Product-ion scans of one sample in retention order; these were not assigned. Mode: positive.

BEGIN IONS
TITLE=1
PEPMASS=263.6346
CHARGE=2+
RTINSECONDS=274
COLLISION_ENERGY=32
61.949 9
69.070 10
82.387 9
84.045 100
84.960 16
86.096 58
87.055 15
101.071 10
110.071 15
115.051 12
129.067 18
136.089 13
174.899 10
183.113 12
197.128 9
208.884 12
216.979 12
226.922 9
248.902 19
248.964 18
249.104 18
259.859 10
308.627 11
487.696 10
END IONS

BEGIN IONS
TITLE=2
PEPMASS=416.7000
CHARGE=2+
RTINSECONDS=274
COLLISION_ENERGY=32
60.045 4
70.065 13
74.060 16
84.045 36
84.081 11
86.097 38
95.061 4
101.071 10
102.055 7
110.072 61
110.097 5
112.087 4
129.066 6
129.103 16
130.051 5
136.087 10
156.078 7
164.082 4
183.149 6
195.088 6
201.125 9
225.098 7
304.162 7
338.164 20
338.664 5
394.705 100
395.207 25
510.267 5
END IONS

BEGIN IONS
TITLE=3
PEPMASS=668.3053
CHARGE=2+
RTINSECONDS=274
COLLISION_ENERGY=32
101.071 41
102.055 23
105.066 18
106.050 31
110.071 15
129.103 35
141.066 36
159.077 55
175.071 29
187.072 42
193.082 61
216.098 36
239.150 17
240.134 15
244.129 17
303.129 25
355.159 17
572.263 17
606.786 14
615.783 30
650.283 20
659.296 26
659.792 20
668.309 100
829.367 14
928.446 33
1015.476 15
1143.544 20
END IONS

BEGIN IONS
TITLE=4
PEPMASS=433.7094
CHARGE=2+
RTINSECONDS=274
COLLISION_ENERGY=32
70.065 14
84.045 31
84.081 11
86.097 79
87.055 26
88.039 14
95.061 12
110.072 58
116.071 25
129.102 15
130.050 12
136.087 24
159.076 14
170.043 17
183.114 10
187.070 23
188.075 19
201.124 100
202.127 67
204.098 48
205.084 53
229.118 25
230.121 24
344.159 12
345.148 20
411.715 51
412.213 16
553.772 15
END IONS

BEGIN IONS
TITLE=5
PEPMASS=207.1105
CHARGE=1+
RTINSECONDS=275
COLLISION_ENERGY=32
207.111 100
207.183 1
207.202 1
END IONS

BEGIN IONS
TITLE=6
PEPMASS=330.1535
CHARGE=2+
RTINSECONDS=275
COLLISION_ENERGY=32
56.050 5
72.081 10
74.060 11
84.044 100
86.097 14
98.096 7
101.071 16
102.055 24
112.112 6
120.066 48
129.066 8
130.050 49
141.066 7
147.077 29
156.102 9
169.134 12
183.113 27
197.129 19
210.087 7
213.124 17
241.081 15
241.120 19
254.150 8
298.140 17
304.121 8
312.155 10
323.172 5
367.162 7
END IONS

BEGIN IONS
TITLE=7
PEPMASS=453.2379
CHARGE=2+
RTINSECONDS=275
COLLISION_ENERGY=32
70.065 19
84.045 79
84.081 31
86.096 76
87.055 12
88.040 33
101.071 12
102.055 11
110.072 100
126.055 72
129.103 35
141.103 13
158.093 11
183.115 13
201.124 90
222.657 14
268.127 15
287.177 13
336.676 23
339.162 18
351.702 15
383.154 20
393.217 96
393.719 25
440.566 16
444.230 41
444.733 15
702.370 12
END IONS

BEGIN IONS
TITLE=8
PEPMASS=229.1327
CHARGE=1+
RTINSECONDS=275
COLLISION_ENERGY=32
70.065 7
86.097 57
116.071 100
END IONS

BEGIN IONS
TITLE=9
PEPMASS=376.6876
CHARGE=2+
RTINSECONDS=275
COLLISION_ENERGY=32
69.555 8
70.066 11
84.045 100
84.081 17
86.097 50
88.039 9
101.071 15
102.054 7
110.072 23
110.329 8
116.069 9
129.102 19
130.050 35
132.102 13
136.087 31
147.077 41
164.083 39
201.124 17
223.066 10
241.082 12
243.138 8
277.163 11
306.744 9
334.193 8
359.165 16
361.079 17
460.221 14
END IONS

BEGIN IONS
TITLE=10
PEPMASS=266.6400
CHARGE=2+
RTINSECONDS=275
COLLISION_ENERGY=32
84.045 12
86.096 13
101.071 6
110.071 6
120.081 100
129.066 3
145.062 3
183.115 4
197.128 4
226.613 4
249.128 5
532.085 4
END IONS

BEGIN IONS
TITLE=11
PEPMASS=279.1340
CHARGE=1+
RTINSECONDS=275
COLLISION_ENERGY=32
70.065 6
72.081 9
72.927 5
75.948 6
84.044 13
84.081 8
88.039 6
91.054 7
93.902 5
105.070 7
110.071 10
116.071 20
120.081 23
129.068 6
130.088 6
132.066 49
136.076 24
146.096 100
149.024 51
192.102 8
234.077 11
261.121 6
END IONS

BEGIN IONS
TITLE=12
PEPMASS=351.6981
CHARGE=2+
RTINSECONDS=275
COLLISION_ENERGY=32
70.065 7
84.045 25
86.096 13
102.054 6
110.071 5
130.049 4
141.065 6
142.048 100
142.073 4
155.118 4
183.115 9
185.166 4
195.076 4
205.094 14
209.130 19
233.090 25
251.101 10
265.080 6
279.074 6
290.147 42
295.156 17
306.617 7
312.080 5
321.092 4
329.125 7
334.136 10
343.189 4
351.698 37
END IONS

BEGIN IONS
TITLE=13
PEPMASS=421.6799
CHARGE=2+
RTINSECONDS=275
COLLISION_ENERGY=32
84.045 51
84.081 70
86.096 27
110.071 88
129.102 100
134.044 20
154.050 60
166.415 16
217.530 17
236.102 17
239.155 17
252.136 28
262.142 18
373.170 22
389.149 22
407.162 19
END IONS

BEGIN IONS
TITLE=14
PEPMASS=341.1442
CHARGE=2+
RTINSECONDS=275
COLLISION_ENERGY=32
69.070 14
84.045 51
86.097 100
101.071 18
102.055 13
110.097 18
112.112 18
130.051 30
147.077 21
156.102 76
169.059 13
169.134 19
197.130 26
213.125 24
242.075 12
310.637 13
313.115 14
318.142 24
319.146 30
332.637 15
370.134 20
396.155 17
441.170 47
463.232 18
481.167 13
491.223 13
498.191 35
524.207 42
END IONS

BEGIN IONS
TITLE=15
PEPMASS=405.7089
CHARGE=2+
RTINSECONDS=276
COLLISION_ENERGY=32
84.044 20
84.081 32
86.096 49
87.055 16
110.071 28
129.102 31
136.087 41
164.082 20
172.535 9
193.132 13
289.080 15
291.045 16
292.145 17
309.652 16
317.072 37
318.155 14
318.661 11
327.169 18
345.066 48
346.073 17
359.082 19
360.076 10
375.193 13
377.092 18
383.715 100
384.214 35
393.180 14
521.272 14
END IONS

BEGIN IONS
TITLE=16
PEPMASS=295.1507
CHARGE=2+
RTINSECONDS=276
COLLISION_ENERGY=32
50.262 10
61.449 11
66.163 13
68.477 11
84.045 79
86.096 100
87.056 16
96.790 11
105.066 12
110.073 16
114.329 11
115.050 28
132.103 33
163.841 10
197.129 17
235.584 12
243.136 16
246.115 23
246.619 13
255.120 19
477.841 13
END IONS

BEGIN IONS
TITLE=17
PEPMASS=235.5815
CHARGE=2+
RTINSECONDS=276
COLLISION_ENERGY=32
86.097 14
90.055 4
114.091 5
142.057 5
164.564 3
169.062 10
169.556 4
178.068 47
178.566 8
187.074 100
187.575 11
190.566 17
196.077 4
199.571 10
201.123 4
205.073 4
206.064 10
225.018 15
226.577 3
227.068 7
235.582 43
242.044 7
243.028 6
284.090 9
302.102 5
310.109 4
355.129 11
373.139 5
END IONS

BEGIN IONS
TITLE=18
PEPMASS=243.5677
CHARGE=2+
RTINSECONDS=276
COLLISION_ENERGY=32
70.029 14
88.039 18
90.055 33
155.035 9
162.044 18
163.543 10
176.041 20
176.537 9
177.049 8
185.047 100
185.548 16
191.046 21
199.045 9
200.052 12
212.052 18
217.537 9
226.055 7
234.561 9
235.056 23
254.057 11
282.055 10
308.072 7
309.063 14
336.067 12
337.060 19
354.076 8
380.058 7
397.084 16
END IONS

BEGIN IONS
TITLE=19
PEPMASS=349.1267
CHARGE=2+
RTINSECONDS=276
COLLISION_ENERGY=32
84.044 15
101.071 8
168.554 9
216.582 9
225.095 42
225.595 11
231.096 13
239.091 11
239.587 7
240.100 55
240.595 21
245.094 5
254.097 23
254.598 8
263.104 9
281.101 7
289.615 9
290.119 5
295.618 8
296.116 6
304.622 100
305.124 24
312.124 5
318.124 6
318.619 33
319.118 7
327.132 91
327.632 20
END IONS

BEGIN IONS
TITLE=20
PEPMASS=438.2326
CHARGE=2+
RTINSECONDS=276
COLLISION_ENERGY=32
70.065 6
74.060 10
84.044 9
84.081 3
86.096 5
88.039 4
90.055 3
102.055 6
110.072 11
112.087 2
115.086 4
140.070 3
168.065 2
175.119 4
185.089 3
201.124 3
202.124 3
203.103 8
231.096 4
258.666 5
266.645 2
323.191 6
381.691 21
382.192 6
416.219 4
429.224 3
429.727 2
438.233 100
END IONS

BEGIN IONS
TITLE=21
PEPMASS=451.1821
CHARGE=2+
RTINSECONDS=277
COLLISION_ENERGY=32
86.097 13
87.055 17
124.040 7
133.061 4
145.061 5
156.102 4
170.045 16
183.113 5
186.088 6
187.071 28
201.123 60
204.098 54
225.018 22
229.118 24
243.029 12
284.091 15
302.101 11
343.161 12
344.145 13
355.129 16
381.109 14
399.116 4
415.188 7
432.206 7
435.119 5
453.132 14
470.156 100
471.158 14
END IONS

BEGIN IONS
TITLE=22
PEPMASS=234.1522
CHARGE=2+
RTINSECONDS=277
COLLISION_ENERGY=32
55.055 7
72.081 92
86.096 8
110.071 28
156.077 100
157.079 5
171.149 10
185.165 6
251.154 5
269.160 14
368.228 9
END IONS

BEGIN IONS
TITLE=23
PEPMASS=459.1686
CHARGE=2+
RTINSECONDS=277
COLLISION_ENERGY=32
84.044 30
86.096 41
87.055 24
102.055 23
116.070 51
117.074 15
124.039 22
129.102 16
141.066 39
159.077 45
170.044 28
187.071 55
201.123 100
204.098 85
229.117 26
229.157 40
230.159 50
343.164 17
344.145 27
369.083 17
370.093 27
397.079 33
432.211 19
468.119 16
485.124 22
486.128 42
594.248 31
594.742 22
END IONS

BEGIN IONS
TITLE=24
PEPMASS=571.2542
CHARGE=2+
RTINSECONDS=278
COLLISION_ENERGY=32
84.081 5
110.071 40
113.071 10
129.102 5
130.065 4
141.065 3
175.120 5
228.098 3
253.093 9
256.093 3
333.083 3
421.717 13
422.218 3
434.724 4
462.243 7
485.212 7
508.173 3
527.738 7
528.240 3
540.254 10
540.751 13
541.249 5
549.260 100
549.761 54
577.273 5
590.340 10
705.367 8
END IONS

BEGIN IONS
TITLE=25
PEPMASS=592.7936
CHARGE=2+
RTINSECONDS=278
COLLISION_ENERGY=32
84.045 13
84.081 12
86.096 25
101.071 7
110.071 46
129.103 10
136.075 13
147.076 5
183.112 6
187.072 6
187.144 10
201.124 11
204.097 10
225.123 10
253.117 9
292.127 5
421.716 10
462.243 8
520.901 5
528.745 7
536.251 9
577.273 5
583.780 6
584.293 7
586.272 6
590.339 7
592.793 100
705.359 7
END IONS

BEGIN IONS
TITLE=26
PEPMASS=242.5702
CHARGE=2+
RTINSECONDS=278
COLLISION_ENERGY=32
70.029 12
86.096 15
88.039 29
90.055 35
104.107 21
110.072 40
161.046 14
175.044 9
183.912 100
184.049 64
184.550 23
185.047 27
185.556 14
190.048 14
196.919 12
198.052 13
201.922 34
211.057 9
225.056 11
225.101 10
227.939 33
228.999 32
229.916 12
234.061 13
234.557 18
253.063 10
335.062 16
395.080 11
END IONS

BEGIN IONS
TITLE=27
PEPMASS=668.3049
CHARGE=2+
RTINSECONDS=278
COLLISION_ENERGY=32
101.071 45
102.055 23
106.050 30
129.102 44
141.066 47
159.077 66
175.072 34
187.072 44
193.082 83
199.072 19
216.098 45
239.152 20
240.135 22
244.130 22
303.128 29
355.158 19
408.173 22
572.274 21
575.273 22
615.785 36
616.287 22
650.293 20
659.300 32
659.805 26
668.307 100
928.439 46
1015.456 20
1143.514 23
END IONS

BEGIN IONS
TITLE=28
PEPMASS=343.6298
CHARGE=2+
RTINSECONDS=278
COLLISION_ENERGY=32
70.029 7
86.097 18
87.055 36
88.039 22
110.071 23
130.065 26
141.102 6
159.092 17
170.059 6
183.113 7
188.071 14
201.124 100
202.128 5
229.119 28
235.085 5
253.093 16
282.595 12
283.604 5
296.593 8
303.600 11
305.598 19
306.106 6
312.113 6
317.600 5
321.121 8
326.603 5
333.078 6
368.121 5
END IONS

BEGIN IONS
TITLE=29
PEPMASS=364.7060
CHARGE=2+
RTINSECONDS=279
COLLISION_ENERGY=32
70.065 9
82.065 4
84.045 8
86.097 8
102.055 5
110.060 8
112.087 6
115.087 3
128.071 9
166.114 6
175.119 5
222.656 9
230.635 9
257.113 3
286.642 6
287.179 14
287.679 3
288.204 3
299.160 2
299.653 3
308.164 39
308.666 9
313.166 2
314.194 2
343.185 6
343.690 3
356.194 4
364.706 100
END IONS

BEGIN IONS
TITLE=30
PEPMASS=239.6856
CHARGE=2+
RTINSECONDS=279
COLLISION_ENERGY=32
72.081 62
84.081 11
98.097 6
112.113 5
122.097 7
131.119 8
137.059 6
141.103 8
148.114 8
157.118 19
164.126 18
166.123 5
169.118 9
173.131 10
178.123 12
193.099 5
211.109 6
213.162 100
213.209 5
213.664 28
222.167 37
222.669 12
225.044 29
226.047 9
227.024 12
389.283 14
407.292 39
408.293 8
END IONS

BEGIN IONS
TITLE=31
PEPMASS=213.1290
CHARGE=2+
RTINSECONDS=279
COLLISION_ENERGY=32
55.055 6
69.070 9
70.065 16
72.081 46
84.081 9
86.097 32
88.076 13
98.097 9
110.071 100
114.055 7
116.071 15
117.074 9
138.067 8
156.077 23
157.119 11
164.125 13
166.062 8
167.093 12
183.912 15
190.126 19
195.087 29
198.987 19
201.925 7
213.132 13
237.136 22
280.178 11
294.156 14
326.182 12
END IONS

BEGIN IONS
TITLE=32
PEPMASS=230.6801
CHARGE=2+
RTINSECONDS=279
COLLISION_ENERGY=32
70.065 6
71.069 3
86.096 56
87.100 41
116.071 100
117.074 79
118.075 7
END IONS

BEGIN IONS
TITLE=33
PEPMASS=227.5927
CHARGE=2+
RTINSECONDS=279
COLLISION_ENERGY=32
84.081 15
86.097 64
116.071 15
131.089 24
138.097 15
140.095 31
146.095 27
153.084 19
160.093 79
160.593 14
168.925 29
170.080 14
174.090 16
183.912 100
185.929 27
186.936 12
192.981 13
196.139 24
201.923 34
203.939 39
209.127 12
210.991 21
213.923 20
218.133 40
219.080 21
230.002 20
230.999 13
247.012 12
END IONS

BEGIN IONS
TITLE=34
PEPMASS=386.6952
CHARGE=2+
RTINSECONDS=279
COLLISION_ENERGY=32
70.065 57
84.045 100
84.081 20
86.097 55
101.071 38
102.056 23
110.072 19
112.112 16
116.071 19
129.103 19
130.049 40
148.060 60
201.123 68
225.171 19
226.174 23
227.138 53
229.119 28
241.082 55
255.136 18
259.096 21
289.203 15
313.152 22
344.144 14
368.204 45
368.541 25
380.215 13
384.188 17
497.268 17
END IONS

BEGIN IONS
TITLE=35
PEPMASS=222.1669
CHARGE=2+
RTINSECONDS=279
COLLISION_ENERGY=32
138.055 5
207.033 6
213.162 9
225.043 100
227.022 11
END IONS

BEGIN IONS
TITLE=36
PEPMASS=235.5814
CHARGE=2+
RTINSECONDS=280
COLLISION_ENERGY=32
86.097 15
98.024 3
114.091 5
164.563 5
169.063 8
178.068 37
178.568 4
187.074 100
187.111 6
187.575 13
190.567 12
199.571 13
201.125 5
205.074 4
206.065 10
225.020 14
226.050 4
235.582 45
242.044 5
243.031 7
260.054 4
270.040 4
284.094 7
302.100 6
338.096 4
355.130 10
356.116 4
373.143 9
END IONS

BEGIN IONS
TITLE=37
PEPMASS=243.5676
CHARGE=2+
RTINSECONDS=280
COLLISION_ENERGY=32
60.081 5
83.049 16
85.029 100
101.060 6
185.047 5
185.081 59
END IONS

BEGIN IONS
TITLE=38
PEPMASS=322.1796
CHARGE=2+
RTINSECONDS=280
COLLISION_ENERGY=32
70.065 8
84.044 5
86.096 10
110.059 4
112.087 5
128.070 3
166.114 10
175.119 6
222.121 3
222.657 14
243.643 51
244.144 10
269.123 4
278.662 3
288.203 3
291.672 5
300.185 100
300.686 27
END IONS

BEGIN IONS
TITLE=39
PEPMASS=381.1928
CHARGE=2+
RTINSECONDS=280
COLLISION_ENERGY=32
70.065 30
74.060 32
84.044 51
86.096 35
87.056 100
88.040 46
102.055 24
110.072 22
112.087 20
129.066 25
143.082 33
171.077 32
175.120 30
188.103 54
216.098 28
288.204 32
293.135 26
304.162 41
329.164 24
342.152 24
349.680 52
364.171 19
372.189 95
372.682 68
399.238 19
417.245 81
546.288 75
657.324 20
END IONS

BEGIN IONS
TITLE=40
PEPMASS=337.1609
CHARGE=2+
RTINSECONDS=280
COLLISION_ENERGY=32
70.065 33
72.081 26
84.044 34
98.097 31
102.055 26
112.087 19
114.055 23
130.049 20
148.061 20
152.070 27
170.082 9
188.070 20
195.113 27
213.123 100
214.126 9
229.097 15
239.152 10
241.129 17
259.092 12
302.101 14
319.134 14
328.157 11
337.161 32
397.201 10
415.195 12
416.178 9
433.204 83
434.200 11
END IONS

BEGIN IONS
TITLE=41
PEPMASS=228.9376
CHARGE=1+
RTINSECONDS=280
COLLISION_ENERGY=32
70.065 8
86.096 56
116.071 100
END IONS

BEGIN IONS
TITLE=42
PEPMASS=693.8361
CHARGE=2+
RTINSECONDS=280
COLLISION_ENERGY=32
101.071 5
110.071 15
129.102 6
157.097 4
167.092 3
183.149 3
185.092 3
195.088 4
211.144 3
216.097 3
266.162 3
276.155 7
295.142 3
313.151 3
413.213 3
470.234 2
563.768 3
588.769 3
620.311 6
620.812 3
633.298 3
637.295 16
637.796 8
684.833 5
685.323 4
693.838 100
961.438 4
1176.537 5
END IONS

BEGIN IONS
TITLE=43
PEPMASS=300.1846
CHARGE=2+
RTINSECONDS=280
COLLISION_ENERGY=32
60.056 3
70.065 12
71.050 3
82.065 2
84.044 6
86.096 15
110.059 4
112.088 7
115.086 2
128.071 4
166.114 11
175.119 7
222.122 4
222.657 17
223.158 4
234.637 3
235.132 3
238.653 3
243.643 62
244.144 13
248.648 3
261.656 3
269.122 4
270.661 3
278.663 3
288.203 4
291.672 6
300.185 100
END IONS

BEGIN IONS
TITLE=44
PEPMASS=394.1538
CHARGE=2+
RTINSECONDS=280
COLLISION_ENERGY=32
56.050 8
70.028 6
70.065 11
74.060 36
84.044 6
84.081 5
87.056 21
88.039 18
102.055 23
110.072 69
120.066 79
130.065 100
131.068 6
159.093 25
170.059 6
225.099 5
235.081 9
253.093 26
263.077 8
282.595 9
320.625 12
326.620 5
333.086 7
349.126 6
350.113 5
368.123 6
482.165 17
640.231 5
END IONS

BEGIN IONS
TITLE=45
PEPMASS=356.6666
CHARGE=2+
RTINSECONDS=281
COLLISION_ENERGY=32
69.070 6
70.065 26
72.081 16
73.084 4
84.044 7
84.080 10
86.097 34
101.071 4
102.054 4
110.072 23
125.093 3
129.102 10
132.949 3
134.044 5
178.073 45
179.075 3
209.138 3
216.150 3
219.128 5
224.078 100
224.128 5
225.078 10
302.798 3
319.180 4
352.158 5
437.844 7
534.211 4
607.741 5
END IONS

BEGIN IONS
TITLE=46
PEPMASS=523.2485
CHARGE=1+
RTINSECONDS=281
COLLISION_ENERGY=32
84.044 4
86.096 4
110.072 11
201.123 5
216.048 3
273.118 100
523.248 43
END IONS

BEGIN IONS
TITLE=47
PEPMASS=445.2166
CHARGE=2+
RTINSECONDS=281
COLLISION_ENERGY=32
72.081 100
84.044 37
84.081 17
101.071 12
102.055 19
118.086 23
129.102 61
181.061 11
222.125 6
226.118 10
227.065 10
233.113 10
239.150 18
240.134 21
244.128 6
257.161 6
284.088 11
337.151 22
355.161 60
356.161 6
361.208 24
372.186 9
377.676 7
383.157 10
471.254 11
472.242 16
489.265 14
754.337 13
END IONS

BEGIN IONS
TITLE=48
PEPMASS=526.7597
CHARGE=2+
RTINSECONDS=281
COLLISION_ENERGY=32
84.044 10
84.081 18
86.096 18
87.055 11
101.071 7
110.071 36
113.072 7
129.102 32
155.094 6
158.092 18
212.094 8
229.120 9
246.145 12
249.097 8
266.126 10
269.123 10
382.193 7
439.218 11
439.715 15
448.221 7
474.733 10
482.258 6
496.254 21
496.756 9
504.765 100
505.266 44
526.754 9
740.405 7
END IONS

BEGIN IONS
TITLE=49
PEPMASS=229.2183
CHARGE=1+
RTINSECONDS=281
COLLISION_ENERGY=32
70.065 7
86.096 58
116.071 100
END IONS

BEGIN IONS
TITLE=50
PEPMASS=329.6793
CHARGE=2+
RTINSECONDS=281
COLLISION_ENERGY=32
55.196 10
69.070 11
70.065 82
72.081 13
73.641 10
84.044 36
86.096 100
98.984 25
102.055 24
110.071 18
110.704 9
129.101 11
130.050 32
148.060 54
172.006 31
197.002 23
197.103 41
197.270 10
214.130 35
215.996 97
239.083 17
299.217 12
301.087 23
320.676 17
327.216 32
493.291 14
511.292 19
650.093 11
END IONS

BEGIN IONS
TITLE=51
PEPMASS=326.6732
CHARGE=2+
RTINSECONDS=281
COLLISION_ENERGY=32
84.044 15
84.081 21
86.096 70
98.985 13
110.071 19
129.102 40
141.102 20
155.118 9
178.069 10
183.112 21
187.074 29
197.104 13
214.082 25
214.130 22
235.581 100
236.083 18
240.136 12
264.136 13
265.117 9
278.653 34
279.155 10
280.122 8
282.145 17
284.653 15
299.220 9
308.664 24
317.672 10
389.239 9
END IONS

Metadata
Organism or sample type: Homo sapiens
Instrument: Thermo Q Exactive HF-X Orbitrap
Birth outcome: Not-live birth
Clinical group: low semen quality
Material: seminal plasma
Sample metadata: seminal quality: LSQ
Data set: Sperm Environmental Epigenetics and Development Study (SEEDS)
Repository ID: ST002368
